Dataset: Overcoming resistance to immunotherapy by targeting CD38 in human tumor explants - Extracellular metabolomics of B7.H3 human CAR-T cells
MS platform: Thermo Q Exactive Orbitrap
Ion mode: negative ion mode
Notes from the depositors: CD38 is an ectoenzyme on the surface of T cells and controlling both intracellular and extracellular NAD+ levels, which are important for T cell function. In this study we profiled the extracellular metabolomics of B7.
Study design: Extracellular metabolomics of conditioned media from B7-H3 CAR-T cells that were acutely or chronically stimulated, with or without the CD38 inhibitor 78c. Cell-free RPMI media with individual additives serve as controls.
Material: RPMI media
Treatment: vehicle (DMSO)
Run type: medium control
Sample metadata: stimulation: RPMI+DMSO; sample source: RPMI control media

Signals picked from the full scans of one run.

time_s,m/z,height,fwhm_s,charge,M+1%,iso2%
509,201.802,3.7e5,9,-,-,-
510,269.013,1.7e6,13,-,-,-
510,214.956,1.6e6,8,-,-,-
510,216.953,1.5e6,8,-,-,-
510,340.077,1.3e6,10,-,-,-
510,266.998,1.2e6,18,-,-,-
510,244.948,6.7e5,9,-,-,-
510,242.950,5.8e5,9,-,-,-
510,371.028,4.3e5,9,-,-,-
510,172.072,4.3e5,7,-,-,-
510,246.964,3.9e5,7,-,-,-
510,135.894,3.7e5,11,-,-,-
510,164.983,2.7e5,8,-,-,-
511,192.988,1.3e6,8,-,-,-
511,174.012,1.1e6,35,-,-,-
511,351.054,1.1e6,7,-,-,-
511,238.007,9.1e5,8,-,-,-
511,164.836,7.6e5,10,-,-,-
511,222.999,5.7e5,8,-,-,-
511,268.017,5.6e5,9,-,-,-
511,343.034,5.3e5,10,-,-,-
511,334.991,4.5e5,5,-,-,-
511,266.930,3.6e5,13,-,-,-
511,347.042,3.2e5,8,-,-,-
512,160.842,2.1e6,10,-,-,-
512,349.038,1.9e6,9,1,16,-
512,117.019,1.4e6,9,-,-,-
512,136.891,9.9e5,17,-,-,-
512,321.044,8.5e5,8,-,-,-
512,163.016,5.8e5,22,-,-,-
512,222.980,5.6e5,8,-,-,-
512,304.048,4.3e5,8,-,-,-
513,162.839,2.0e6,10,-,-,-
513,271.066,2.0e6,7,-,-,-
513,161.026,6.4e5,10,-,-,-
513,233.047,6.3e5,7,-,-,-
513,331.087,5.1e5,8,-,-,-
513,305.032,4.6e5,16,-,-,-
513,101.004,4.0e5,9,-,-,-
514,341.018,1.9e6,9,-,-,-
514,220.983,1.4e6,9,-,-,-
514,313.022,1.2e6,8,-,-,-
514,203.036,1.2e6,7,-,-,-
514,386.089,1.2e6,7,-,-,-
514,135.022,1.0e6,8,-,-,-
514,277.037,9.0e5,7,-,-,-
514,369.013,7.3e5,10,-,-,-
514,317.031,6.6e5,7,-,-,-
514,247.026,6.5e5,9,-,-,-
514,247.062,5.7e5,8,-,-,-
514,135.012,4.0e5,9,-,-,-
514,208.985,3.4e5,20,-,-,-
516,293.068,2.2e6,6,-,-,-
516,315.093,1.7e6,7,-,-,-
516,503.142,1.1e6,6,-,-,-
516,189.021,9.1e5,9,-,-,-
516,345.103,6.9e5,23,-,-,-
516,467.101,6.9e5,5,-,-,-
516,383.026,6.2e5,8,-,-,-
516,351.037,5.9e5,8,-,-,-
516,76.763,4.1e5,7,-,-,-
516,85.010,4.1e5,7,-,-,-
517,189.040,2.2e6,10,-,-,-
517,363.037,1.3e6,7,-,-,-
517,447.061,1.2e6,6,-,-,-
517,449.074,9.0e5,8,-,-,-
517,185.009,8.4e5,10,-,-,-
517,414.084,7.2e5,8,-,-,-
517,525.107,7.2e5,5,-,-,-
517,132.868,6.8e5,37,-,-,-
517,83.014,5.8e5,18,-,-,-
517,202.035,4.6e5,48,-,-,-
517,361.057,4.3e5,6,-,-,-
517,226.012,3.9e5,9,-,-,-
517,381.048,2.8e5,13,-,-,-
518,228.993,1.4e6,9,-,-,-
518,369.120,1.4e6,7,-,-,-
518,245.043,1.4e6,7,-,-,-
518,493.100,1.0e6,7,-,-,-
518,213.051,9.5e5,7,-,-,-
518,275.088,7.3e5,13,-,-,-
518,511.127,6.6e5,6,-,-,-
518,263.040,5.1e5,7,-,-,-
518,185.056,4.6e5,9,-,-,-
518,257.030,4.0e5,6,-,-,-
519,262.056,1.4e6,7,-,-,-
519,539.122,1.0e6,7,-,-,-
519,447.031,7.0e5,6,-,-,-
519,248.077,6.3e5,6,-,-,-
519,216.050,5.5e5,13,-,-,-
519,138.875,5.5e5,8,-,-,-
519,180.066,3.6e5,9,-,-,-
519,199.024,3.3e5,10,-,-,-
519,153.030,2.7e5,10,-,-,-
520,471.078,1.0e6,8,-,-,-
520,279.072,1.0e6,15,-,-,-
520,227.067,9.3e5,8,-,-,-
520,138.019,8.6e5,11,-,-,-
520,507.055,6.9e5,11,-,-,-
520,126.019,5.3e5,21,-,-,-
520,302.051,4.6e5,17,-,-,-
520,470.082,4.4e5,8,-,-,-
520,425.063,4.3e5,7,-,-,-
520,404.084,3.5e5,8,-,-,-
520,274.056,3.0e5,6,-,-,-
521,318.010,2.1e6,10,-,-,-
521,200.019,2.0e6,9,-,-,-
521,261.072,1.8e6,13,-,-,-
521,156.030,1.8e6,8,-,-,-
521,282.033,1.2e6,9,-,-,-
521,129.055,1.1e6,29,-,-,-
521,217.082,1.0e6,9,-,-,-
521,361.007,9.1e5,16,-,-,-
521,317.062,8.7e5,8,-,-,-
521,247.045,7.5e5,17,-,-,-
521,292.103,6.2e5,10,-,-,-
521,128.892,6.0e5,16,-,-,-
521,554.159,5.7e5,9,-,-,-
521,246.057,5.6e5,24,-,-,-
521,230.066,5.3e5,10,-,-,-
521,230.061,4.5e5,8,-,-,-
521,126.031,3.5e5,6,-,-,-
523,189.051,2.1e6,10,-,-,-
523,275.053,1.6e6,16,-,-,-
523,228.064,1.1e6,13,-,-,-
523,309.046,8.3e5,10,-,-,-
523,145.061,7.7e5,20,-,-,-
523,130.889,6.6e5,13,-,-,-
523,203.103,6.2e5,8,-,-,-
523,359.119,4.3e5,11,-,-,-
523,402.085,3.4e5,8,-,-,-
523,137.024,2.9e5,8,-,-,-
524,320.062,2.1e6,10,1,16,-
524,160.025,1.2e6,11,-,-,-
524,269.087,7.9e5,10,-,-,-
524,199.048,5.1e5,16,-,-,-
524,96.922,5.0e5,21,-,-,-
524,125.001,3.7e5,9,-,-,-
524,112.987,3.3e5,7,-,-,-
524,103.040,2.9e5,7,-,-,-
525,95.014,4.2e5,7,-,-,-
526,112.999,2.6e6,14,-,-,-
526,326.064,1.6e6,11,-,-,-
526,215.014,1.5e6,24,-,-,-
526,273.072,9.8e5,11,-,-,-
526,222.991,9.3e5,11,-,-,-
526,291.035,8.1e5,6,-,-,-
527,217.018,2.1e6,18,-,-,-
527,208.934,1.5e6,17,-,-,-
527,285.025,1.4e6,16,-,-,-
527,234.061,9.7e5,9,-,-,-
527,332.067,8.5e5,13,-,-,-
527,134.046,6.4e5,10,-,-,-
527,172.097,4.1e5,14,-,-,-
528,196.985,1.7e6,14,-,-,-
528,534.552,1.1e6,15,-,-,-
528,755.977,8.6e5,9,-,-,-
528,129.032,7.7e5,11,-,-,-
528,198.982,6.6e5,6,-,-,-
528,534.217,6.0e5,17,-,-,-
528,157.008,5.9e5,11,-,-,-
529,88.004,2.3e6,24,-,-,-
529,857.352,1.2e6,8,2,64,-
529,233.043,1.0e6,14,-,-,-
529,280.049,7.9e5,14,-,-,-
529,175.024,6.9e5,6,-,-,-
529,178.975,5.0e5,10,-,-,-
529,73.029,4.7e5,16,-,-,-
529,91.740,4.5e5,13,-,-,-
529,127.997,3.5e5,18,-,-,-
531,215.119,1.9e6,8,-,-,-
531,192.066,1.9e6,16,-,-,-
531,802.336,1.6e6,11,-,-,-
531,187.024,1.5e6,9,-,-,-
531,116.035,1.2e6,17,-,-,-
531,70.946,1.1e6,10,-,-,-
531,142.051,1.1e6,44,-,-,-
531,114.019,7.6e5,11,-,-,-
531,102.019,6.2e5,18,-,-,-
531,108.902,5.6e5,31,-,-,-
531,262.064,4.8e5,30,-,-,-
531,144.038,4.5e5,11,-,-,-
532,142.998,2.4e6,18,-,-,-
532,199.019,2.2e6,21,-,-,-
532,72.943,1.6e6,9,-,-,-
532,154.014,8.7e5,16,-,-,-
532,144.066,5.4e5,16,-,-,-
533,217.020,2.5e6,7,-,-,-
533,212.020,1.9e6,10,-,-,-
533,123.061,1.8e6,8,-,-,-
533,291.071,1.5e6,10,-,-,-
533,241.029,1.5e6,9,-,-,-
533,305.051,1.4e6,29,-,-,-
533,391.032,1.2e6,7,-,-,-
533,178.051,9.2e5,19,-,-,-
533,237.061,7.7e5,18,-,-,-
533,291.083,7.3e5,18,-,-,-
533,137.035,7.1e5,17,-,-,-
533,213.017,6.9e5,19,-,-,-
533,151.026,6.2e5,23,-,-,-
533,137.024,5.8e5,27,-,-,-
533,214.017,5.7e5,7,-,-,-
533,170.045,3.8e5,9,-,-,-
534,242.051,2.5e6,10,-,-,-
534,174.045,2.2e6,7,-,-,-
534,275.040,1.3e6,11,-,-,-
534,201.040,1.3e6,14,-,-,-
534,155.059,1.2e6,9,-,-,-
534,293.051,1.2e6,42,-,-,-
534,166.009,1.2e6,15,-,-,-
534,183.006,1.0e6,15,-,-,-
534,110.072,8.0e5,10,-,-,-
534,216.943,7.4e5,14,-,-,-
534,166.038,7.1e5,9,-,-,-
534,74.025,6.7e5,14,-,-,-
534,139.051,6.5e5,8,-,-,-
534,324.065,4.0e5,11,-,-,-
535,801.835,1.9e6,13,1,49,-
535,176.056,1.8e6,9,-,-,-
535,201.051,1.2e6,15,-,-,-
535,176.042,1.1e6,10,-,-,-
535,128.040,1.1e6,17,-,-,-
535,351.121,9.5e5,13,-,-,-
535,112.015,8.6e5,21,-,-,-
535,334.125,8.5e5,11,-,-,-
535,217.117,8.1e5,15,-,-,-
535,154.998,7.8e5,15,-,-,-
535,160.061,7.3e5,14,-,-,-
535,343.088,4.6e5,9,-,-,-
536,228.993,2.3e6,9,-,-,-
536,403.081,1.9e6,22,-,-,-
536,439.148,1.7e6,11,-,-,-
536,130.039,1.3e6,15,-,-,-
536,263.096,1.2e6,14,-,-,-
536,194.049,1.1e6,9,-,-,-
536,158.046,7.4e5,16,-,-,-
536,146.045,7.1e5,10,-,-,-
537,323.062,2.6e6,30,-,-,-
537,165.031,2.3e6,14,-,-,-
537,242.079,1.8e6,11,-,-,-
537,214.049,1.7e6,21,-,-,-
537,391.087,1.4e6,14,-,-,-
537,155.011,1.4e6,22,-,-,-
537,168.024,1.2e6,8,-,-,-
537,208.985,6.0e5,5,-,-,-
537,179.019,5.8e5,11,-,-,-
537,298.114,5.2e5,15,-,-,-
539,82.954,2.2e6,10,-,-,-
539,292.072,1.7e6,10,-,-,-
539,162.077,1.1e6,7,-,-,-
539,320.007,7.7e5,6,-,-,-
539,294.069,6.6e5,14,-,-,-
539,247.058,4.5e5,10,-,-,-
539,110.899,4.1e5,10,-,-,-
540,269.013,2.2e6,13,-,-,-
540,345.103,1.9e6,11,-,-,-
540,279.072,1.3e6,15,-,-,-
540,337.105,1.2e6,6,-,-,-
540,387.059,7.2e5,10,-,-,-
540,168.048,5.5e5,11,-,-,-
540,202.071,5.0e5,10,-,-,-
541,197.807,1.9e6,11,-,-,-
541,309.063,1.2e6,9,-,-,-
541,268.017,7.9e5,10,-,-,-
541,542.141,6.4e5,16,-,-,-
541,381.084,6.1e5,18,-,-,-
542,383.099,2.5e6,10,-,-,-
542,527.122,1.7e6,7,-,-,-
542,222.998,1.6e6,8,-,-,-
542,112.051,1.4e6,6,-,-,-
542,331.088,1.3e6,7,-,-,-
542,159.030,1.1e6,42,-,-,-
542,364.056,1.1e6,10,-,-,-
542,176.071,9.7e5,30,-,-,-
542,199.804,9.4e5,10,-,-,-
542,336.062,9.4e5,11,-,-,-
542,112.040,9.3e5,36,-,-,-
542,368.088,8.8e5,6,-,-,-
542,172.061,8.7e5,15,-,-,-
542,335.042,6.4e5,8,-,-,-
542,310.124,5.0e5,7,-,-,-
542,366.072,4.8e5,19,-,-,-
543,532.155,2.3e6,10,-,-,-
543,84.009,1.6e6,27,-,-,-
543,540.141,1.6e6,17,-,-,-
543,164.071,1.5e6,16,-,-,-
543,165.051,1.1e6,11,-,-,-
543,343.041,1.1e6,15,-,-,-
543,165.097,1.1e6,9,-,-,-
543,526.126,1.0e6,8,-,-,-
543,373.044,7.8e5,7,-,-,-
543,124.040,7.0e5,7,-,-,-
543,371.099,5.1e5,11,-,-,-
543,88.274,4.0e5,7,-,-,-
543,224.995,3.5e5,6,-,-,-
544,195.810,1.2e6,11,-,-,-
544,92.047,1.0e6,9,-,-,-
544,268.103,9.0e5,9,-,-,-
544,164.983,8.7e5,11,-,-,-
544,122.061,6.6e5,9,-,-,-
544,385.115,6.3e5,13,-,-,-
545,181.071,1.5e6,17,-,-,-
545,352.057,6.2e5,6,-,-,-
545,431.066,5.8e5,10,-,-,-
545,155.035,5.6e5,14,-,-,-
545,492.103,5.2e5,13,-,-,-
545,424.067,5.0e5,10,-,-,-
545,107.035,4.9e5,10,-,-,-
545,116.972,4.4e5,8,-,-,-
545,121.050,3.7e5,9,-,-,-
545,141.004,3.0e5,8,-,-,-
547,235.045,2.3e6,24,-,-,-
547,493.100,1.5e6,14,-,-,-
547,116.071,1.4e6,66,-,-,-
547,293.009,1.4e6,16,-,-,-
547,449.077,1.1e6,13,-,-,-
547,148.991,1.1e6,13,-,-,-
547,111.008,8.6e5,25,-,-,-
547,299.098,7.9e5,10,-,-,-
547,194.045,5.2e5,13,-,-,-
547,239.022,4.2e5,9,-,-,-
547,178.072,3.8e5,13,-,-,-
547,211.082,3.5e5,8,-,-,-
547,138.056,2.6e5,18,-,-,-
548,73.029,2.3e6,13,-,-,-
548,249.024,1.4e6,27,-,-,-
548,264.072,1.3e6,13,-,-,-
548,425.063,1.1e6,17,-,-,-
548,217.018,9.6e5,6,-,-,-
548,177.040,9.4e5,13,-,-,-
548,255.071,8.1e5,13,-,-,-
548,148.043,4.9e5,23,-,-,-
548,483.091,4.6e5,11,-,-,-
548,427.060,4.4e5,8,-,-,-
548,275.053,3.8e5,11,-,-,-
548,187.042,3.3e5,29,-,-,-
548,222.061,3.0e5,6,-,-,-
549,97.029,2.2e6,18,-,-,-
549,265.056,1.7e6,11,-,-,-
549,115.040,1.6e6,19,-,-,-
549,153.016,9.8e5,10,-,-,-
549,317.024,9.6e5,11,-,-,-
549,141.017,9.5e5,17,-,-,-
549,341.108,6.5e5,11,-,-,-
549,215.117,6.4e5,8,-,-,-
549,277.032,5.9e5,9,-,-,-
549,221.012,5.5e5,11,-,-,-
549,233.066,5.3e5,9,-,-,-
549,150.056,5.2e5,26,-,-,-
549,334.125,4.4e5,9,-,-,-
549,381.101,4.1e5,7,-,-,-
549,239.076,3.6e5,9,-,-,-
549,151.040,3.2e5,22,-,-,-
550,72.993,1.5e6,16,-,-,-
550,205.052,1.2e6,27,-,-,-
550,118.980,1.2e6,16,-,-,-
550,335.061,9.6e5,13,-,-,-
550,225.061,8.7e5,11,-,-,-
550,295.007,6.6e5,10,-,-,-
550,113.020,4.8e5,8,-,-,-
550,173.045,4.2e5,16,-,-,-
550,223.046,3.6e5,14,-,-,-
550,221.066,3.4e5,13,-,-,-
550,150.049,3.1e5,8,-,-,-
551,141.019,1.3e6,22,-,-,-
551,151.984,1.1e6,13,-,-,-
551,135.045,9.9e5,105,-,-,-
551,167.035,5.1e5,18,-,-,-
551,137.940,4.2e5,13,-,-,-
551,205.035,3.9e5,18,-,-,-
551,204.056,3.3e5,13,-,-,-
551,463.092,3.0e5,6,-,-,-
552,546.171,1.8e6,11,-,-,-
552,155.994,1.1e6,9,-,-,-
552,435.077,1.0e6,16,-,-,-
552,330.051,8.9e5,22,-,-,-
552,391.068,6.9e5,7,-,-,-
552,351.110,5.6e5,9,-,-,-
552,453.105,3.8e5,13,-,-,-
552,185.045,3.7e5,21,-,-,-
552,455.084,3.6e5,8,-,-,-
552,411.094,3.5e5,11,-,-,-
552,407.083,3.4e5,10,-,-,-
552,196.061,2.8e5,10,-,-,-
553,245.030,1.7e6,21,-,-,-
553,445.082,1.4e6,9,1,23,-
553,205.017,9.4e5,11,-,-,-
553,395.099,9.1e5,8,-,-,-
553,535.155,9.0e5,11,1,26,-
553,227.103,7.5e5,13,-,-,-
553,395.083,7.4e5,6,-,-,-
553,127.040,6.8e5,19,-,-,-
553,371.071,6.5e5,9,-,-,-
553,553.160,5.5e5,8,-,-,-
553,139.040,4.1e5,18,-,-,-
553,164.028,3.9e5,21,-,-,-
553,249.061,3.8e5,9,-,-,-
553,481.099,3.5e5,9,-,-,-
553,208.934,3.4e5,11,-,-,-
553,444.086,3.1e5,9,-,-,-
